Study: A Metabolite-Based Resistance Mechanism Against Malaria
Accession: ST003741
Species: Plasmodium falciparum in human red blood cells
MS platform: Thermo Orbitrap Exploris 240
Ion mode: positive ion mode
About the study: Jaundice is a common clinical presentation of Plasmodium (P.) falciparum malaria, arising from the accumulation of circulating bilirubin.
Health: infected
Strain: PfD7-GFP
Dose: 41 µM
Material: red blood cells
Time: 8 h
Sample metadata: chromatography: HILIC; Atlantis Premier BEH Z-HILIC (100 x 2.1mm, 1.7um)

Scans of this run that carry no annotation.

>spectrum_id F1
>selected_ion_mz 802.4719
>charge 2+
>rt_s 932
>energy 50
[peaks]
151.8648|929
228.4277|877
263.5623|977
706.6393|999
893.7003|961

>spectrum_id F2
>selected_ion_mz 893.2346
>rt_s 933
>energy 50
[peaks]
430.2468|619
654.3579|999
805.7751|647
830.4387|681

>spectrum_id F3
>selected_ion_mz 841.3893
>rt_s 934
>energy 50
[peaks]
412.2171|272
553.3082|401
654.3528|999
759.9265|285
767.4380|964
768.4425|446
772.4244|402
773.4205|361
807.4172|284
820.4878|302

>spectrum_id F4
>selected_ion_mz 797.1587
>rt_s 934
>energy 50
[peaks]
454.9021|512
467.1844|602
549.3928|520
553.3055|682
604.3431|568
654.3633|969
655.3620|698
767.4482|661
768.4500|920
794.7509|999

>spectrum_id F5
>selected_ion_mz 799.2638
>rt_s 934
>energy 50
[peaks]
467.1857|678
478.8658|640
654.3567|804
773.4100|999
795.9320|733

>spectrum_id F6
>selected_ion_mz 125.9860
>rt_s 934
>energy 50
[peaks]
82.0430|518
83.9857|549
84.9599|770
97.0486|571
108.0444|999

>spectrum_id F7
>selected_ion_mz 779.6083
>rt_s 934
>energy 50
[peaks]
409.3656|961
411.8813|960
440.9433|972
457.9235|947
522.6526|869
545.1921|999
548.7626|988
581.1051|916
652.4762|929
673.3676|924

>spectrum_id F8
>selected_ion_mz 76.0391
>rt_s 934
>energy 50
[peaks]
48.0238|627
76.0396|999

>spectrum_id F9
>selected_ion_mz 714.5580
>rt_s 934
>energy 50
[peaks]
511.2909|938
521.3024|999

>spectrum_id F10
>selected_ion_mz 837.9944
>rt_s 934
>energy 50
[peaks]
110.0715|999
207.0207|609
210.8159|693
288.0526|794

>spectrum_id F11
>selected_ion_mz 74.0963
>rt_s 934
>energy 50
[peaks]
46.0650|104
74.0964|999

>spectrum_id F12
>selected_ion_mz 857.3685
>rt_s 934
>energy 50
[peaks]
778.7475|999

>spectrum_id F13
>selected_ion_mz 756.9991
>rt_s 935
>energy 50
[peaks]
466.2727|780
475.7114|940
536.3075|999
660.0641|954

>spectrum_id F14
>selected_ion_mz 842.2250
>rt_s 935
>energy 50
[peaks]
486.5166|834
671.8384|999

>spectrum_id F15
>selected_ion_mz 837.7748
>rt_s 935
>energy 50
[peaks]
110.0714|999
157.9914|681
630.9011|586
797.4395|614

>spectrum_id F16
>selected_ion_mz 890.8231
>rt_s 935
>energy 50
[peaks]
553.3057|401
554.2905|324
654.3557|999
655.3656|426
656.3671|354
767.4365|918
768.4491|353
772.4260|316
808.4377|280
866.4976|610

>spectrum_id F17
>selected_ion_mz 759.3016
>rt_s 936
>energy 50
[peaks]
654.3584|999

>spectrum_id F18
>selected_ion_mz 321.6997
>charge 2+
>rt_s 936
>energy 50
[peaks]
70.0287|213
70.0652|764
84.0810|581
127.0503|465
129.1020|999
136.0181|225
160.7023|207
267.8879|206
325.2237|256
471.3203|219

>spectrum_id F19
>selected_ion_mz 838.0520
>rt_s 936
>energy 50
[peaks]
108.9265|539
110.0714|999
129.1022|514
158.9792|550
262.0656|535
350.1335|562
425.9980|549
699.7056|541
751.5954|522

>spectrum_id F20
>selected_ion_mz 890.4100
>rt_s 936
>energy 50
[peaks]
467.1914|465
553.3129|474
637.3309|370
654.3644|719
655.3795|338
767.4417|999
772.4231|507
808.4459|485
866.5066|492
888.2889|340

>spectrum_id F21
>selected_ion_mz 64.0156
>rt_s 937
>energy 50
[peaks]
43.8439|999
44.9662|789

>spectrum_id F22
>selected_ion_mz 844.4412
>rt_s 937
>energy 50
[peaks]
413.1836|842
654.3589|977
672.9545|821
766.9061|999

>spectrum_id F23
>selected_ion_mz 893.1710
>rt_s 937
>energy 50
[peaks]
572.2957|627
654.3607|999
767.4354|956

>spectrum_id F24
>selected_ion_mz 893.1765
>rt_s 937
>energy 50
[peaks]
412.2159|431
620.9424|398
654.3622|691
767.4448|999

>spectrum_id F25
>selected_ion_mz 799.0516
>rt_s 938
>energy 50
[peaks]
481.2163|999

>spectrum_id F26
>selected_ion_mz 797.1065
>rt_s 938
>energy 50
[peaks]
467.1871|468
553.3101|371
569.3014|331
608.3340|368
637.3421|315
654.3592|999
708.3512|553
767.4451|625

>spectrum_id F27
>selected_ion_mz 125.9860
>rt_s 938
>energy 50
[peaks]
46.0378|363
84.9595|999
108.0443|702

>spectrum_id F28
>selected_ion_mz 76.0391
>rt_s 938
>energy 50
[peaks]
43.7971|753
76.0392|999

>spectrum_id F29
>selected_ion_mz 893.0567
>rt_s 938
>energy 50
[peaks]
522.3172|594
554.2958|567
622.3749|475
654.3598|699
767.4457|999
799.8229|630
890.1710|889

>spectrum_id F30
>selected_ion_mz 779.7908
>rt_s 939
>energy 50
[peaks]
1108.4066|792
1644.1576|782
5820.0332|999

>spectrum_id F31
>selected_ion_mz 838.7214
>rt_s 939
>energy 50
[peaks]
104.0538|243
110.0714|999
120.0811|279
129.1025|314

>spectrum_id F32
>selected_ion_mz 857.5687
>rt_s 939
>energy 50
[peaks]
913.4996|924
913.7049|999
913.9062|843
933.9587|919
934.2139|994
1043.5571|864
1174.3258|633

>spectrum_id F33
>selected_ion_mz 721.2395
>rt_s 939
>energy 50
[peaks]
695.4044|999

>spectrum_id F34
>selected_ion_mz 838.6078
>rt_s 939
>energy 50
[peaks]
110.0714|999
120.0807|408
129.1023|381
130.9120|317
181.8646|291
302.7339|312
454.0996|290
525.5847|383
590.9163|323
833.7175|319

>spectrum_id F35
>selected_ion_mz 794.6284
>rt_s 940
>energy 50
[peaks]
107.9397|469
110.0715|999
184.1983|487
212.0823|539

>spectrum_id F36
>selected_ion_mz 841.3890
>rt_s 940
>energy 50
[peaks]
467.1918|342
553.3100|557
637.3341|498
654.3594|863
655.3632|531
749.4387|399
767.4470|999
768.4393|440
813.4172|342
820.4775|494

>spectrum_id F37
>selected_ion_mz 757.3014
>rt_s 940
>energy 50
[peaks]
429.7671|685
654.3609|965
754.4532|999

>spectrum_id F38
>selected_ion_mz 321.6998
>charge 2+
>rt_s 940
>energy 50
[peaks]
67.9572|264
70.0653|885
84.0809|999
127.0508|545
129.1029|584
226.1552|387

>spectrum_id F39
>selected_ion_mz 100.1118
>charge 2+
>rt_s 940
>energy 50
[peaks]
55.0542|128
83.0858|117
100.1120|999

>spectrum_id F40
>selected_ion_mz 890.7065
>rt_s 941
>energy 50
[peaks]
524.2466|403
538.2261|405
553.3080|666
654.3506|999
655.3525|491
749.4420|448
767.4418|993
772.4229|522
820.4882|363
866.5016|658

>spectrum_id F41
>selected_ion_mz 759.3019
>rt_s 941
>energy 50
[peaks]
611.8073|999

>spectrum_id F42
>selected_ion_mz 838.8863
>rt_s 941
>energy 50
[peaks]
110.0714|999
120.0805|565
129.1018|495
136.0760|269
213.0868|300
518.8259|259
679.7536|254

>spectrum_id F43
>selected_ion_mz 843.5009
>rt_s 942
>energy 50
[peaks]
654.3655|731
655.3489|446
765.2400|503
767.4480|999

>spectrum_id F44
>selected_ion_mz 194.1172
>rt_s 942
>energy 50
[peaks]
58.0652|287
107.0491|215
135.0442|999
194.1177|622

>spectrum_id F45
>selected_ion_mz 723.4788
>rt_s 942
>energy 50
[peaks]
793.9997|858
1090.5570|719
5112.4771|999

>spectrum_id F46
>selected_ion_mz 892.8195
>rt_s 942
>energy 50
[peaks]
509.2703|527
577.3257|528
654.3628|927
767.4448|693
772.4359|917
866.5120|999

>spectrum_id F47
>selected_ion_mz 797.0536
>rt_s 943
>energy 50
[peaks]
424.2126|383
467.1894|417
553.3118|443
554.2933|318
654.3599|999
655.3559|391
693.3768|367
767.4487|570
768.4410|394
775.1243|490

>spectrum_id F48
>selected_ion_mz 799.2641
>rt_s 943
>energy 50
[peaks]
440.8763|616
465.3216|773
654.3531|992
767.4457|999
786.1036|559

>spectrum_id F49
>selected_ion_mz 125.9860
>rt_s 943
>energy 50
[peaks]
48.5606|427
56.9980|380
108.0448|999

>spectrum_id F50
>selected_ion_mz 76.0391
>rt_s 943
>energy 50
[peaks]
76.0392|999

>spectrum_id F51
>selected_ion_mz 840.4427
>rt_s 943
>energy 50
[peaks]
454.4001|845
460.2487|999

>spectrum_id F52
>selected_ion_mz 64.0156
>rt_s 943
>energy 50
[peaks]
48.4581|999
50.0019|779
60.2542|753
60.4471|674

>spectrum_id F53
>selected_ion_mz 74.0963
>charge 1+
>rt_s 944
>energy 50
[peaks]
46.0651|98
74.0964|999

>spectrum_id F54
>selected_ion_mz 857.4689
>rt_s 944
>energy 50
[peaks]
436.2881|732
682.6360|835
753.4828|999

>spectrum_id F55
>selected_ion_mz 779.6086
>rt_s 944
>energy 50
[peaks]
758.7883|999

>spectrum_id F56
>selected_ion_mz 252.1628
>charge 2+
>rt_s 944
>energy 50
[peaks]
60.0806|118
72.0972|103
84.0807|999
86.0007|109
87.7669|117
100.0759|244
117.1025|291
124.2520|112
129.1024|211
228.4208|133

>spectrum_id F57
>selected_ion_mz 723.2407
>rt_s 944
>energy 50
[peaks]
408.9210|750
413.6769|750
443.6369|846
461.4700|749
486.2184|759
492.5972|868
507.9217|767
671.8925|796
673.7842|837
676.6598|999

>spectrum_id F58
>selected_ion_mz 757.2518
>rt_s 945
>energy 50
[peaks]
476.3099|472
503.5951|547
564.2611|437
654.3601|999

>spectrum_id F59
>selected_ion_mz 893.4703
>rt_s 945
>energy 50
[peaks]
820.4897|997
862.4636|999

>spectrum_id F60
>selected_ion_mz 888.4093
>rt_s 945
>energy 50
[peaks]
110.0716|999
120.0813|499
129.1027|509
364.9767|312

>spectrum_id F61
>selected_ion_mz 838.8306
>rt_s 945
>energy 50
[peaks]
110.0716|999
120.0814|387
129.1029|525
146.8576|199
149.0436|261
180.8936|230
307.9057|252
472.3206|257

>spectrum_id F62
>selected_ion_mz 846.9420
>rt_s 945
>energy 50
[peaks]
411.0220|895
433.7241|934
442.0683|808
460.2972|883
552.9669|981
584.0327|917
615.2182|994
679.1440|999
708.3687|959
814.5310|990

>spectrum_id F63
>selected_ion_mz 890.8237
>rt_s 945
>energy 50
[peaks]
553.3116|492
554.2963|290
637.3433|347
654.3599|986
655.3558|285
767.4363|999
768.4446|391
772.4263|321
795.4103|284
866.5102|562

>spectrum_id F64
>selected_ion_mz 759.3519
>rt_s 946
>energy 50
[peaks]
546.2944|993
608.3896|942
654.3663|999

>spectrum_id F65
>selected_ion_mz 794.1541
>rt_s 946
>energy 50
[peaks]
434.0421|999
440.3170|891

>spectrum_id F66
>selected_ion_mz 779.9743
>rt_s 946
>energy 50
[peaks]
789.9739|999
914.5118|896

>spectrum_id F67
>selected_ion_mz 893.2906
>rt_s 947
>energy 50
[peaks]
441.1988|561
594.0598|549
654.3568|830
767.4462|999
859.5715|598

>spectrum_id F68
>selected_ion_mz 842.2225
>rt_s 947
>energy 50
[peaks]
841.6217|999
869.7523|399
1134.8392|408
1805.0126|383
4769.0498|482

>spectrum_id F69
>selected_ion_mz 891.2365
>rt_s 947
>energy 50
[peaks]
553.3068|526
637.3376|395
654.3610|999
655.3609|395
767.4463|879
768.4404|587
772.4280|416
820.4833|389
866.5218|344
880.5042|355

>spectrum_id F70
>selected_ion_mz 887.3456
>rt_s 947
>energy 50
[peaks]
110.0715|999
120.0810|370
129.1031|475
220.9871|318
263.1885|308
320.0099|321
483.8363|348

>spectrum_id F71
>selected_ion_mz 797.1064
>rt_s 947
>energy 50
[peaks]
467.1863|403
587.4261|277
620.8450|281
654.3616|803
655.3555|430
726.3827|309
767.4473|999
768.4504|317
772.4293|332
786.4431|297

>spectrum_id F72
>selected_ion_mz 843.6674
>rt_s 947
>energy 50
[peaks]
536.2924|349
553.3170|455
654.3569|615
767.4495|999
768.4443|423
772.9239|674
818.6968|416

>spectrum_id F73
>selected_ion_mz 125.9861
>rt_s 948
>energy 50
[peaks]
62.2621|681
88.3479|689
107.9838|773
108.0451|999

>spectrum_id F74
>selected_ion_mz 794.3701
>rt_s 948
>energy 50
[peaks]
84.0808|512
86.0964|426
110.0714|999
120.0807|471
129.1025|515
170.9317|371

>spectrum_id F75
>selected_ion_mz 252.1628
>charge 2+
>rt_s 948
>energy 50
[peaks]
60.0809|89
84.0444|91
84.0807|999
100.0755|247
117.1022|306
129.1025|126
133.6154|87
169.0970|152
228.1709|83
375.2251|96

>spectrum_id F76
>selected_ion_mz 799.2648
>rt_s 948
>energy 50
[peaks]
607.8487|717
613.3452|682
654.3685|934
655.3727|999
733.6938|851

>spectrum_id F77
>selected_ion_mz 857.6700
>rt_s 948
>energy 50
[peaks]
554.6198|357
682.6401|570
725.9298|450
726.4315|999
789.9799|725
790.4819|381
851.6823|531

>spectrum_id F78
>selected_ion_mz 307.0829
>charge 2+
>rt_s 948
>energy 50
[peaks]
70.5848|91
76.0217|93
84.0443|999
124.5311|97
130.0497|424
177.0331|104
179.0493|112
180.2691|87
231.0439|218
303.8069|90

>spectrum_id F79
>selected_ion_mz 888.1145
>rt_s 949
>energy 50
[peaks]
100.0419|516
110.0710|999
129.1030|979
158.9021|625
174.8804|456
258.1164|502
604.9145|519

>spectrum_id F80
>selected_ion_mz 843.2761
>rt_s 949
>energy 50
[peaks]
417.2166|645
521.1500|654
654.3568|999
751.4157|742
831.4641|783

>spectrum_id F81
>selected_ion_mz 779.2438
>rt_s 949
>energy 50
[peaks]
461.7367|999
732.4037|952
756.2113|954

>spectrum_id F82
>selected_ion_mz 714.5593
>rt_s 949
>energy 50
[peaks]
438.6542|999

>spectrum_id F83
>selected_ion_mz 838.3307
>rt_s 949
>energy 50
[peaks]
110.0715|999
120.0805|399
129.1020|414
254.8635|265
268.0533|339
626.2299|282

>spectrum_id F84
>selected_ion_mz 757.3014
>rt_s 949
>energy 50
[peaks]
654.3645|999
655.1644|518
656.3741|562
699.7148|617
737.8131|925

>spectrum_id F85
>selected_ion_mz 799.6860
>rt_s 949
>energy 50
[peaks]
467.1909|824
621.3493|579
644.9241|546
654.3537|999
767.4413|578

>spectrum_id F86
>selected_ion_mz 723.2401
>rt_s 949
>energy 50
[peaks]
437.9229|789
644.2808|999

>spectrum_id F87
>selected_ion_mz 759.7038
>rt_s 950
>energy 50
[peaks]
579.0751|999

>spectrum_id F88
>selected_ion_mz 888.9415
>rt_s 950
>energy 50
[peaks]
110.0715|999
129.1033|291
228.4159|265
407.6262|245

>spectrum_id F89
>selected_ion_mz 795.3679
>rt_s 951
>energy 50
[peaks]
86.0961|774
110.0715|999
251.1089|732
286.3225|808
332.9810|636
782.2003|699

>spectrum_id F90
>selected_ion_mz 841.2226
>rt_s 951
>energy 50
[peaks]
466.2791|312
467.1899|419
538.2278|335
553.3118|440
636.8500|389
654.3575|999
749.4377|324
767.4361|793
768.4460|410
820.4799|384

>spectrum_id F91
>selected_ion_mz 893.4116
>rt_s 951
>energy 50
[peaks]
445.2052|417
598.9841|396
654.3588|999
767.4504|939
820.4709|395
866.4919|669

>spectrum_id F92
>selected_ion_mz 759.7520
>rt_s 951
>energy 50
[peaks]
572.9559|628
757.3607|999

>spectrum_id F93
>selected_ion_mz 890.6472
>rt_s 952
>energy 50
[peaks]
412.2253|279
553.3112|488
654.3562|956
726.3859|311
749.4352|360
767.4489|999
768.4526|299
772.9217|253
795.4243|254
813.4230|351

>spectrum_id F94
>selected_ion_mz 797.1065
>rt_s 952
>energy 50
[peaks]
467.1899|446
553.3141|745
554.2989|532
637.3361|589
654.3608|999
655.3563|414
729.4136|425
767.4465|959
768.4524|444
772.4172|414

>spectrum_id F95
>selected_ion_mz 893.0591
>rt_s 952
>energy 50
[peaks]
451.5297|468
538.2309|605
553.3141|519
654.3606|999
767.4413|490
777.9092|489
857.9629|509

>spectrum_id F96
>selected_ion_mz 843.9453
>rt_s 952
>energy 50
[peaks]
554.3076|643
637.3181|730
654.3538|966
691.8835|696
767.4462|999

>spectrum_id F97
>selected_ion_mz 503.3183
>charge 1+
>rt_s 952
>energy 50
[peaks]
84.0809|525
100.0759|999
117.1020|855
169.0968|372
170.1618|356
174.1365|375
286.0809|360
503.3226|680

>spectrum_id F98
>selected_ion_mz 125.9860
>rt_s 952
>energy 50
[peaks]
41.6504|600
42.6504|539
56.9242|563
61.1640|605
84.7980|626
104.6223|612
108.0451|999

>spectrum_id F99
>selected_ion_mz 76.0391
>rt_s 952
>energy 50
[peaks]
50.6838|358
54.5606|363
62.0478|409
76.0394|999

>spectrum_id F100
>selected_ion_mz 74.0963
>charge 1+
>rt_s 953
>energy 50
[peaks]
46.0651|105
74.0964|999

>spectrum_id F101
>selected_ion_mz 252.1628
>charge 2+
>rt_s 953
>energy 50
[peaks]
56.0497|97
66.6340|83
84.0806|999
100.0760|372
117.1025|418
129.1018|117
133.5974|126
133.6153|177
215.0360|87
495.9520|90

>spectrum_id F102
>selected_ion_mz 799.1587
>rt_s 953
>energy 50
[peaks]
425.2118|439
610.3315|556
654.3617|999
741.0417|432
767.4507|482
799.1600|673

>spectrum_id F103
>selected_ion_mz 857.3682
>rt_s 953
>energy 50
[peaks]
602.3685|494
725.9317|999
789.9835|858
854.0031|829
854.5098|760

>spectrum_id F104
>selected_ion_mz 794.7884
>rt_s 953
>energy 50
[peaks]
84.0810|970
86.0966|966
89.0420|885
91.1288|916
110.0714|999
182.0833|905
417.6745|859
431.1934|860

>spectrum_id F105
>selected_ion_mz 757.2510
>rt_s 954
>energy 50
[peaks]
498.3766|848
548.7744|738
553.3094|999
654.3648|808

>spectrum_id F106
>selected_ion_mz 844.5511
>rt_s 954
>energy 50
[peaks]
466.2756|999

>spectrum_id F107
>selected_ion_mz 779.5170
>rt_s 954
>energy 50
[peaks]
461.2329|999

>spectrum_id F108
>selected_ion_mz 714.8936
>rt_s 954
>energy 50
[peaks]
423.5576|693
433.0858|766
444.4574|862
471.6088|819
491.8053|738
506.8677|719
534.7139|701
593.7623|740
651.3393|999
700.0645|853

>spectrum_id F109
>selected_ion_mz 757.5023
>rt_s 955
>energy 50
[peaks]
447.9692|848
566.3148|999
592.3292|959

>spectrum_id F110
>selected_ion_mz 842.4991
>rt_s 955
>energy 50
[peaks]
524.2468|930
568.5804|819
749.4453|833
767.4484|999

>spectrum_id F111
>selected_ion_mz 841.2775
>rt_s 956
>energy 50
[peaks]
467.1911|314
524.2478|266
553.3107|552
637.3289|316
654.3565|662
767.4410|999
768.4422|331
772.9208|290
795.4242|289
820.4771|299

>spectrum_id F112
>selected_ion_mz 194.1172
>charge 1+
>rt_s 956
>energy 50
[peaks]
45.0335|999
75.9446|182
89.0598|380
136.0476|214

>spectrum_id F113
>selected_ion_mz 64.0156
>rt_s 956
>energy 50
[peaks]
60.2403|994
61.6809|999

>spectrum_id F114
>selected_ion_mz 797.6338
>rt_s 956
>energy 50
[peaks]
467.1904|587
536.2869|446
538.2239|447
553.3036|546
566.3060|476
654.3613|906
656.3781|552
767.4393|999
768.4423|540
795.4380|482

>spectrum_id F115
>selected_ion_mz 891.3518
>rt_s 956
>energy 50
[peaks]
467.1844|324
538.2271|403
553.3112|429
554.3072|358
654.3643|993
655.3646|368
749.4400|400
767.4404|999
836.4618|396
839.4542|381

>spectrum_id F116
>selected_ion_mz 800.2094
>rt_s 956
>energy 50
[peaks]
487.1975|714
779.7782|999

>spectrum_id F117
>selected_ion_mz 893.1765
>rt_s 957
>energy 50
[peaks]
484.2862|446
553.3163|630
614.5120|500
654.3651|999
767.4583|547
866.5016|536

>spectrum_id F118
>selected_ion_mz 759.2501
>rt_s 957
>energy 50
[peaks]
410.6583|518
757.4075|999
